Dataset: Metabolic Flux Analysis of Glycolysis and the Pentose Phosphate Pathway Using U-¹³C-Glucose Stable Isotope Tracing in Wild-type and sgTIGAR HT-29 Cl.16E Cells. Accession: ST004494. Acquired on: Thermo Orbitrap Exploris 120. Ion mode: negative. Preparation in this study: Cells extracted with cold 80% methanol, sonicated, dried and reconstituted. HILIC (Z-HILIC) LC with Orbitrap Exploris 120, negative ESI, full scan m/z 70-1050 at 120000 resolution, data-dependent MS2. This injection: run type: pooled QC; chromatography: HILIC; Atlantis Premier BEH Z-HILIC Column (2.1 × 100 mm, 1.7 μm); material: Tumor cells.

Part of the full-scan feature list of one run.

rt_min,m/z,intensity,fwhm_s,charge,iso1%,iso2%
9.44,119.9470,1.4e5,49,-,-,-
9.44,126.9051,1.3e5,115,-,-,-
9.44,130.0874,1.0e5,4,-,-,-
9.44,114.0562,9.3e4,2,-,-,-
9.44,92.0254,7.9e4,6,-,-,-
9.44,98.0248,6.4e4,4,-,-,-
9.44,92.0128,3.3e4,9,-,-,-
9.44,109.0408,2.1e4,9,1,10,-
9.46,71.0139,2.1e4,23,-,-,-
9.47,73.0295,2.6e5,7,-,-,-
9.47,119.0170,1.4e5,5,-,-,-
9.47,118.0161,7.1e4,2,-,-,-
9.47,100.9464,3.9e4,4,-,-,-
9.47,108.0319,3.1e4,3,-,-,-
9.47,131.0714,2.3e4,83,1,9,-
9.47,101.0608,2.0e5,3,-,-,-
9.47,88.0404,1.5e5,4,-,-,-
9.47,91.0302,8.7e4,6,-,-,-
9.48,117.9287,7.9e4,3,-,-,-
9.48,83.0251,7.5e4,4,-,-,-
9.49,96.0091,5.6e4,4,-,-,-
9.49,111.0200,4.3e4,7,-,-,-
9.49,106.0411,2.7e4,26,-,-,-
9.51,79.0176,3.6e4,8,-,-,-
9.52,122.0345,2.2e4,7,-,-,-
9.53,92.0128,4.1e4,4,1,13,-
9.53,106.0284,2.7e4,2,-,-,-
9.54,84.9906,1.4e5,2,-,-,-
9.54,108.0315,4.2e4,8,-,-,-
9.55,144.0315,6.9e4,5,-,-,-
9.55,92.0253,2.4e4,2,1,6,91
9.55,120.0337,2.3e4,5,-,-,-
9.56,82.0286,2.7e4,4,1,3,-
9.57,96.0203,1.5e5,24,-,-,-
9.57,84.9906,1.4e5,2,-,-,-
9.57,104.0128,7.4e4,11,-,-,-
9.57,109.0156,5.8e4,39,-,-,-
9.57,123.0185,3.3e4,2,-,-,-
9.57,90.0097,2.6e4,1,-,-,-
9.57,107.0237,2.6e4,4,-,-,-
9.57,121.0285,2.2e4,3,-,-,-
9.58,92.0129,4.0e4,1,-,-,-
9.59,123.0185,2.6e4,1,-,-,-
9.59,79.0177,2.8e4,1,-,-,-
9.60,84.9906,1.4e5,1,-,-,-
9.60,104.0128,7.0e4,1,-,-,-
9.61,144.0315,7.3e4,1,-,-,-
9.61,123.0185,3.1e4,2,-,-,-
9.61,82.0284,2.7e4,4,-,-,-
9.63,96.0203,1.5e5,4,-,-,-
9.63,80.0016,1.4e5,15,-,-,-
9.63,136.0265,5.4e4,53,-,-,-
9.63,112.0152,5.1e4,6,-,-,-
9.63,121.0348,5.1e4,5,-,-,-
9.63,79.0176,4.1e4,10,-,-,-
9.63,108.0315,4.1e4,7,-,-,-
9.63,120.0206,3.4e4,13,-,-,-
9.63,106.0284,3.1e4,5,-,-,-
9.63,107.0237,3.0e4,3,-,-,-
9.63,94.0240,2.2e4,8,-,-,-
9.64,104.0128,7.8e4,4,-,-,-
9.64,144.0315,7.6e4,9,-,-,-
9.65,109.0156,6.4e4,8,-,-,-
9.65,112.9992,3.5e4,7,-,-,-
9.65,123.0186,3.3e4,4,-,-,-
9.65,92.0254,2.6e4,7,-,-,-
9.65,90.0097,2.5e4,5,1,8,-
9.66,84.9906,1.5e5,5,-,-,-
9.66,82.0285,2.6e4,1,-,-,-
9.67,96.0203,1.4e5,3,-,-,-
9.67,107.0237,2.7e4,2,-,-,-
9.67,82.0285,2.7e4,5,-,-,-
9.68,104.0128,5.5e4,1,-,-,-
9.69,82.0284,2.8e4,3,-,-,-
9.69,107.0238,2.4e4,1,-,-,-
9.70,84.9906,1.4e5,2,-,-,-
9.70,90.0097,2.5e4,3,-,-,-
9.71,96.0203,1.4e5,2,-,-,-
9.71,92.0128,4.6e4,6,-,-,-
9.72,104.0128,7.7e4,4,-,-,-
9.72,121.0349,5.1e4,4,-,-,-
9.72,134.0108,3.8e4,17,-,-,-
9.72,123.0186,3.4e4,3,-,-,-
9.73,96.0203,1.5e5,3,-,-,-
9.73,109.0156,5.7e4,2,-,-,-
9.73,107.0237,2.6e4,4,1,3,-
9.73,92.0254,2.5e4,4,1,6,13
9.74,112.0153,5.3e4,2,-,-,-
9.74,106.0285,3.2e4,5,-,-,-
9.74,82.0285,3.0e4,3,-,-,-
9.74,120.0337,2.4e4,6,-,-,-
9.74,119.0363,2.2e4,21,-,-,-
9.75,90.0097,2.5e4,5,-,-,-
9.76,112.0154,4.7e4,1,-,-,-
9.76,79.0176,2.9e4,1,-,-,-
9.77,79.0176,3.0e4,1,-,-,-
9.78,144.0316,6.8e4,2,-,-,-
9.79,112.0154,4.4e4,2,-,-,-
9.80,120.0206,3.2e4,4,-,-,-
9.80,107.0237,2.9e4,5,1,3,-
